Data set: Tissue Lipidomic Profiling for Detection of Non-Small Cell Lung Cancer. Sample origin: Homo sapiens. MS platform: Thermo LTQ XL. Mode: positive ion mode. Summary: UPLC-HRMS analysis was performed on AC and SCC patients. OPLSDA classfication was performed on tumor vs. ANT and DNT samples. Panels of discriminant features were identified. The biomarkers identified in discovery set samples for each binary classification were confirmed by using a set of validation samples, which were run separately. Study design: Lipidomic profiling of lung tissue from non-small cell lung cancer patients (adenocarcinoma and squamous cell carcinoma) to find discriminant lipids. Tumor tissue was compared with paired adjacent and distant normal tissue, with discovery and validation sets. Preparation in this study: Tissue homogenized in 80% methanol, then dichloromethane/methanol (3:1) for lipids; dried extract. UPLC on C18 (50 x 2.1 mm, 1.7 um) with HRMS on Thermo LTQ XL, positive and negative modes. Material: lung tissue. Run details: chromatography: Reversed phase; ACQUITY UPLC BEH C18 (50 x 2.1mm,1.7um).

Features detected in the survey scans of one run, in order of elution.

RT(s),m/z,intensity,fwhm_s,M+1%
918,780.707,3.3e6,16,66
918,962.806,1.6e6,12,-
918,934.784,1.1e6,17,-
918,778.763,8.8e5,8,78
918,804.780,7.2e5,10,58
918,967.713,5.3e5,16,-
918,312.146,4.5e5,7,-
919,806.722,6.1e6,12,57
919,361.273,2.7e6,31,27
919,1012.828,2.5e6,8,74
919,951.740,1.0e6,15,77
919,749.546,7.1e5,80,-
919,811.674,6.4e5,10,-
919,1051.837,6.3e5,13,92
919,607.508,4.6e5,10,-
920,714.617,1.2e6,9,59
920,708.723,7.8e5,13,67
921,884.769,7.6e6,12,70
921,832.738,5.9e6,13,68
921,102.530,9.4e5,8,-
921,121.124,8.6e5,6,-
921,1038.841,4.6e5,6,-
923,963.812,2.0e6,15,-
923,102.642,1.0e6,5,-
923,609.524,7.3e5,26,-
923,988.821,7.3e5,14,89
923,864.705,6.9e5,5,-
923,389.397,5.9e5,20,-
923,838.695,4.6e5,7,-
924,964.829,2.4e6,8,-
924,1026.831,2.3e6,8,60
924,943.714,2.1e6,8,69
924,752.748,1.1e6,13,52
924,990.839,6.6e5,8,-
924,559.508,5.6e5,21,-
924,191.070,5.4e5,76,-
925,927.740,4.9e6,8,59
925,102.530,1.7e6,6,-
925,715.345,1.4e6,30,44
925,102.642,1.2e6,5,-
